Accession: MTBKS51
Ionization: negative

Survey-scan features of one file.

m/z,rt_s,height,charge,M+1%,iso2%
742.574,1077,4.4e1,-,-,-
531.698,1077,4.2e1,-,-,-
347.800,1077,4.0e1,-,-,-
375.799,1077,3.3e1,-,-,-
586.709,1077,3.3e1,-,-,-
550.680,1077,3.2e1,-,-,-
230.873,1077,2.6e1,-,-,-
859.489,1077,2.5e1,-,-,-
506.720,1077,2.1e1,-,-,-
782.574,1077,1.7e1,-,-,-
521.723,1078,5.5e1,-,-,-
800.567,1078,5.2e1,-,-,-
335.799,1078,3.8e1,-,-,-
562.694,1078,3.5e1,-,-,-
675.637,1078,3.1e1,-,-,-
827.519,1078,2.8e1,-,-,-
758.577,1078,2.6e1,-,-,-
817.581,1078,2.5e1,-,-,-
379.787,1078,6.2e1,-,-,-
683.647,1078,4.8e1,-,-,-
613.699,1078,4.8e1,-,-,-
493.723,1078,3.0e1,-,-,-
831.557,1078,2.9e1,-,-,-
436.733,1078,2.8e1,-,-,-
319.810,1078,2.5e1,-,-,-
470.779,1078,2.4e1,-,-,-
540.698,1078,2.0e1,-,-,-
568.704,1079,6.1e1,-,-,-
757.589,1079,5.4e1,-,-,-
788.572,1079,5.0e1,-,-,-
804.574,1079,3.9e1,-,-,-
290.803,1079,3.8e1,-,-,-
305.865,1079,3.6e1,-,-,-
391.794,1079,3.5e1,-,-,-
219.878,1079,3.3e1,-,-,-
772.571,1079,3.2e1,-,-,-
784.568,1079,3.2e1,-,-,-
786.571,1079,3.1e1,-,-,-
418.794,1079,2.8e1,-,-,-
672.642,1079,2.7e1,-,-,-
